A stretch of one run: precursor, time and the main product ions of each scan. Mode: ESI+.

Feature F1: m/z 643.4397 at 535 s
<pre>
640.4215, 100
640.0832, 55
447.2965, 62
389.2540, 54
177.1178, 46
175.1393, 53
133.0920, 80
117.0963, 86
115.0807, 42
99.0878, 46
</pre>

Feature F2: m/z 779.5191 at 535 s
<pre>
779.5183, 100
607.3676, 3
563.3745, 3
447.2940, 5
433.2456, 4
389.2551, 4
233.1786, 4
175.1391, 7
157.1242, 4
117.0979, 8
</pre>

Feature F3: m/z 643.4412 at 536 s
<pre>
640.4239, 74
640.0849, 43
505.3380, 59
447.2970, 59
389.2553, 57
233.1793, 45
175.1385, 64
133.0916, 49
117.0975, 100
99.0871, 39
</pre>

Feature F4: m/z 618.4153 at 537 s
<pre>
616.4089, 22
616.0745, 44
615.7424, 100
615.4047, 100
505.3333, 17
447.2947, 21
389.2509, 12
363.1674, 15
175.1393, 22
117.0974, 20
</pre>

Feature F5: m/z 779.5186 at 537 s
<pre>
779.5186, 100
665.4124, 3
505.3332, 3
447.2951, 5
389.2539, 3
233.1793, 3
175.1374, 7
157.1268, 3
157.1092, 3
117.0971, 9
</pre>

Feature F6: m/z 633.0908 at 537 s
<pre>
631.4155, 10
631.0836, 28
630.7498, 64
630.4167, 93
630.0839, 100
563.3782, 6
447.2958, 7
175.1382, 6
133.0923, 6
117.0972, 9
</pre>

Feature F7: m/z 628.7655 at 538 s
<pre>
626.0785, 39
625.7424, 61
625.4044, 50
505.3366, 47
447.2953, 74
393.2109, 39
389.2511, 44
175.1379, 46
133.0909, 53
117.0973, 100
</pre>

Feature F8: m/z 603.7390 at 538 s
<pre>
601.7347, 32
601.3952, 76
601.0614, 100
600.7270, 75
505.3343, 36
447.2926, 55
389.2525, 69
377.1773, 32
133.0925, 33
117.0977, 44
</pre>

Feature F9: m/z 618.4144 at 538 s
<pre>
616.7432, 9
616.4097, 23
616.0749, 67
615.7407, 82
615.4050, 100
447.2962, 9
389.2542, 9
175.1390, 8
133.0919, 7
117.0985, 11
</pre>

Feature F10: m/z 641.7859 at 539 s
<pre>
640.0791, 76
639.7465, 79
639.4127, 90
621.4147, 52
563.3766, 68
505.3376, 73
447.2956, 92
389.2519, 90
133.0919, 54
117.0968, 100
</pre>

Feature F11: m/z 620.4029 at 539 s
<pre>
620.4004, 100
617.6444, 8
563.3735, 9
505.3356, 15
447.2932, 13
389.2507, 15
175.1388, 11
157.1285, 8
133.0915, 8
117.0964, 17
</pre>

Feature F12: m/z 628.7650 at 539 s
<pre>
625.3975, 62
563.3743, 48
505.3350, 59
447.2944, 77
393.2118, 40
389.2546, 70
175.1386, 75
133.0917, 49
117.0977, 100
99.0877, 32
</pre>

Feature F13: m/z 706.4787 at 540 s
<pre>
706.4688, 100
703.7902, 21
703.4644, 20
670.9561, 19
670.4549, 18
233.1790, 22
177.1186, 23
175.1391, 25
133.0922, 24
117.0975, 45
</pre>

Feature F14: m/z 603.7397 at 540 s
<pre>
601.7326, 21
601.4021, 44
601.0640, 98
600.7311, 100
563.3787, 11
505.3398, 13
447.2886, 15
389.2520, 17
117.0974, 18
87.0508, 11
</pre>

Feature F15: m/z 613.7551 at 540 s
<pre>
611.8931, 73
611.3928, 100
611.0662, 29
610.7361, 50
505.3327, 41
447.2919, 61
389.2502, 51
175.1402, 40
133.0927, 28
117.0966, 64
</pre>

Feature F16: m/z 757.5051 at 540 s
<pre>
757.5043, 100
737.4722, 5
505.3368, 5
505.3007, 4
447.2962, 8
389.2531, 5
233.1793, 6
186.1283, 4
175.1378, 8
117.0973, 11
</pre>

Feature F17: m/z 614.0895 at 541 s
<pre>
611.8913, 54
611.3934, 100
611.0691, 51
563.3716, 51
505.3320, 88
447.2930, 83
389.2532, 76
175.1385, 51
133.0920, 62
117.0976, 95
</pre>

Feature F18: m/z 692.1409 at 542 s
<pre>
689.1169, 52
688.7825, 47
505.3348, 35
447.2979, 52
389.2527, 44
175.1378, 59
157.1269, 36
133.0921, 49
117.0976, 100
99.0869, 40
</pre>

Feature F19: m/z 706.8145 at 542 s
<pre>
703.4562, 42
649.1000, 33
233.1803, 41
177.1170, 41
175.1378, 43
157.1273, 34
133.0914, 50
117.0976, 100
99.0868, 43
89.0663, 34
</pre>

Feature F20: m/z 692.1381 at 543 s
<pre>
689.1223, 46
505.3366, 42
447.2961, 55
389.2524, 40
233.1787, 40
175.1378, 63
133.0920, 69
117.0974, 100
115.0819, 53
99.0864, 36
</pre>

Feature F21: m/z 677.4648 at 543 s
<pre>
674.7798, 51
674.4415, 78
674.1076, 84
505.3305, 39
233.1804, 53
177.1157, 39
175.1375, 81
133.0915, 81
117.0973, 100
99.0867, 44
</pre>

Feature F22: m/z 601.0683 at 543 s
<pre>
601.0646, 100
595.3729, 6
563.3800, 9
505.3392, 9
447.2949, 17
389.2506, 15
175.1389, 8
133.0934, 6
117.0962, 13
115.0827, 6
</pre>

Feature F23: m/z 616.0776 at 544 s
<pre>
616.0758, 100
563.3738, 18
505.3318, 20
476.3006, 8
447.2923, 26
389.2505, 26
349.1844, 9
331.2057, 8
175.1387, 16
117.0981, 15
</pre>

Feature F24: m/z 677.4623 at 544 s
<pre>
674.7788, 42
674.4417, 62
674.1083, 46
505.3376, 36
177.1171, 35
175.1377, 65
133.0923, 60
117.0977, 100
115.0814, 33
99.0876, 45
</pre>

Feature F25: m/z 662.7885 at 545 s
<pre>
660.1025, 76
659.7651, 96
659.4335, 98
177.1183, 38
175.1383, 78
157.1263, 39
133.0912, 67
117.0966, 100
115.0815, 47
99.0882, 40
</pre>

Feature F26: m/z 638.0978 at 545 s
<pre>
635.4194, 43
635.1451, 43
635.0805, 100
634.7448, 60
563.3762, 39
447.2960, 52
389.2508, 44
175.1385, 68
117.0963, 70
87.0510, 53
</pre>

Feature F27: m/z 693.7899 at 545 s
<pre>
693.7909, 100
679.4608, 7
621.4187, 8
563.3782, 8
505.3356, 13
447.2948, 12
389.2527, 8
175.1377, 9
133.0928, 8
117.0973, 15
</pre>

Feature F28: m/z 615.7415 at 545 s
<pre>
615.7421, 100
563.3798, 11
505.3342, 14
447.2895, 12
389.2513, 15
331.2121, 7
233.1781, 6
175.1398, 10
133.0915, 7
117.0974, 17
</pre>

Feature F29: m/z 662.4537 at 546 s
<pre>
660.1016, 45
659.7624, 87
659.4343, 100
505.3350, 53
447.2917, 42
177.1178, 52
175.1377, 57
157.1270, 46
133.0922, 67
117.0975, 70
</pre>

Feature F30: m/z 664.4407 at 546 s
<pre>
664.4399, 100
661.7532, 5
661.4188, 7
447.2942, 7
389.2524, 6
177.1189, 5
175.1383, 7
133.0916, 9
117.0968, 11
89.0667, 5
</pre>

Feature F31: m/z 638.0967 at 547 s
<pre>
635.7562, 27
635.4224, 58
635.0893, 100
634.7527, 71
505.3374, 17
447.2935, 27
389.2563, 19
175.1370, 27
117.0970, 35
87.0508, 23
</pre>

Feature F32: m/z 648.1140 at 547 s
<pre>
645.7568, 46
645.4245, 53
645.0930, 100
644.7559, 75
447.2953, 47
233.1775, 38
175.1395, 75
133.0922, 59
117.0977, 76
99.0863, 39
</pre>

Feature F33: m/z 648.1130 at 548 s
<pre>
645.4260, 44
645.0967, 85
644.7565, 60
505.3338, 56
447.2929, 45
175.1379, 66
157.1297, 42
133.0897, 62
117.0974, 100
89.0669, 65
</pre>

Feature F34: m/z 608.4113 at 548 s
<pre>
606.0669, 51
605.7263, 72
605.3898, 85
505.3362, 61
447.2933, 66
439.2659, 41
389.2542, 71
313.1987, 49
175.1395, 53
117.0973, 100
</pre>

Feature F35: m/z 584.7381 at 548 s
<pre>
582.3693, 62
581.7220, 35
581.3788, 65
563.3824, 53
505.3338, 73
447.2946, 100
389.2523, 83
331.2104, 34
175.1399, 48
117.0965, 57
</pre>

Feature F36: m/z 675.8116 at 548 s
<pre>
674.1044, 60
673.7713, 100
673.4366, 98
563.3776, 17
505.3369, 25
447.2954, 31
389.2550, 23
175.1378, 21
133.0913, 18
117.0976, 38
</pre>

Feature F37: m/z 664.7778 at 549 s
<pre>
664.7747, 100
621.4237, 10
563.3761, 9
505.3361, 15
447.2934, 17
389.2541, 20
175.1382, 12
157.1296, 8
133.0928, 8
117.0971, 17
</pre>

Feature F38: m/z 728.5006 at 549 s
<pre>
728.5009, 100
679.4589, 4
621.4214, 5
563.3782, 6
505.3373, 7
447.2959, 7
389.2543, 7
175.1384, 5
157.1279, 3
117.0971, 6
</pre>

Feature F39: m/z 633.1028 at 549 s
<pre>
630.7518, 48
630.4187, 100
630.0837, 93
505.3338, 40
447.2969, 49
389.2527, 43
175.1377, 67
133.0920, 46
117.0963, 97
87.0517, 54
</pre>

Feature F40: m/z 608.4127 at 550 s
<pre>
606.3905, 43
606.0708, 61
605.7405, 86
605.3990, 100
505.3349, 50
447.2955, 96
389.2538, 65
313.2013, 41
233.1789, 35
117.0974, 59
</pre>

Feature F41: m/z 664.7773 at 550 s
<pre>
664.7750, 100
621.4202, 11
563.3763, 11
549.3511, 8
505.3369, 15
447.2959, 21
389.2549, 13
313.2004, 8
175.1384, 11
117.0977, 18
</pre>

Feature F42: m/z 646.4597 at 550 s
<pre>
644.7591, 79
644.4241, 57
644.0869, 67
621.4196, 49
505.3356, 55
447.2936, 85
389.2544, 57
175.1372, 53
117.0976, 100
115.0822, 42
</pre>

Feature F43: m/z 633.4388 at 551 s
<pre>
630.4171, 55
563.3770, 54
505.3383, 73
447.2941, 86
389.2528, 72
175.1389, 57
157.1281, 38
133.0919, 49
117.0970, 100
115.0811, 44
</pre>

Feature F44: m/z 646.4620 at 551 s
<pre>
644.7565, 62
644.4210, 87
644.0859, 100
625.3818, 28
563.3755, 39
505.3363, 40
447.2965, 53
389.2546, 50
175.1388, 37
117.0970, 66
</pre>

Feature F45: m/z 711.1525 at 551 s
<pre>
708.7984, 42
708.4651, 89
708.1327, 91
177.1167, 62
175.1383, 100
157.1283, 44
133.0917, 67
117.0974, 96
115.0818, 46
99.0873, 51
</pre>

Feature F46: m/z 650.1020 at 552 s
<pre>
650.0997, 100
648.4417, 12
625.3779, 10
621.4180, 12
563.3803, 13
505.3334, 17
447.2967, 18
389.2526, 16
175.1388, 11
117.0974, 23
</pre>

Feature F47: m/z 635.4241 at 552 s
<pre>
635.4226, 100
621.4178, 11
563.3731, 12
505.3346, 17
447.2923, 21
389.2523, 17
349.1850, 9
175.1393, 14
133.0916, 9
117.0973, 16
</pre>

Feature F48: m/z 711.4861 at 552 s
<pre>
708.4653, 68
708.1310, 38
233.1783, 44
177.1176, 40
175.1382, 71
157.1279, 53
133.0924, 70
117.0969, 100
99.0859, 38
89.0665, 40
</pre>

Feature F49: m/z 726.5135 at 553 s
<pre>
679.4600, 40
621.4191, 48
563.3781, 54
505.3333, 65
447.2951, 72
389.2529, 58
175.1387, 100
157.1270, 38
117.0967, 95
99.0867, 41
</pre>

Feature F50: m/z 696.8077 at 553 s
<pre>
694.1241, 53
693.7888, 100
693.4576, 41
177.1171, 40
175.1383, 74
133.0909, 64
117.0962, 83
115.0809, 40
99.0868, 38
89.0666, 32
</pre>

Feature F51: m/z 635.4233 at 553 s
<pre>
635.4225, 100
621.4185, 13
563.3716, 12
505.3338, 20
447.2903, 23
389.2522, 17
233.1781, 9
175.1382, 13
133.0911, 10
117.0978, 20
</pre>

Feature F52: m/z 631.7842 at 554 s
<pre>
630.0782, 65
629.7446, 100
629.4084, 85
621.4155, 29
563.3760, 42
505.3329, 46
447.2911, 51
389.2516, 40
175.1384, 33
117.0971, 44
</pre>

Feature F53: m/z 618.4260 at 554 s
<pre>
615.4062, 54
595.3682, 49
563.3757, 53
505.3358, 67
447.2950, 100
389.2538, 71
313.2009, 35
175.1377, 60
117.0969, 90
99.0865, 36
</pre>

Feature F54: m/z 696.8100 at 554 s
<pre>
694.1202, 50
693.7874, 100
693.4520, 62
447.2875, 49
177.1169, 52
175.1378, 78
157.1282, 50
133.0916, 63
117.0973, 99
99.0860, 46
</pre>

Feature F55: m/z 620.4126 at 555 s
<pre>
620.4125, 100
595.3658, 5
563.3763, 7
505.3347, 9
447.2933, 12
389.2541, 10
363.2010, 6
313.2018, 5
175.1386, 7
117.0971, 10
</pre>

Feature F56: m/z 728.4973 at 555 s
<pre>
728.4946, 100
679.4599, 7
621.4169, 6
563.3764, 7
505.3354, 9
447.2940, 9
389.2520, 7
233.1766, 4
175.1375, 7
117.0966, 11
</pre>

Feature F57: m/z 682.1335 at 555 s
<pre>
679.4479, 85
679.1140, 100
678.7778, 55
447.2926, 34
177.1166, 42
175.1372, 45
133.0914, 37
117.0968, 66
115.0809, 31
87.0518, 39
</pre>

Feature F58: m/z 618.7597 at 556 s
<pre>
615.4063, 59
563.3773, 54
505.3361, 77
447.2958, 100
421.2421, 36
389.2509, 73
331.2108, 39
175.1378, 51
133.0920, 51
117.0974, 71
</pre>

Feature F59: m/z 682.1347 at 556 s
<pre>
679.4470, 71
679.1108, 83
678.7796, 56
505.3332, 42
447.2913, 37
233.1795, 46
175.1372, 61
157.1267, 41
133.0926, 61
117.0974, 100
</pre>

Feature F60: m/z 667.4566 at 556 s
<pre>
665.1082, 35
664.7742, 55
664.4391, 100
664.1031, 64
233.1794, 24
175.1380, 30
133.0922, 36
117.0968, 54
115.0808, 26
87.0509, 49
</pre>

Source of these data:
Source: Mus musculus
Mass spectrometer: impact
Time: day 3 post-infection
Treatment: Trypanosoma cruzi infection (CL+Luc)
Extract: 50% methanol
Health: Chagas disease (infected)
Infection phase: post
Latitude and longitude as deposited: 32.84 N, 117.26 W
Method: LC-MS C18 positive ESI, maXis Impact
Material: feces
Repository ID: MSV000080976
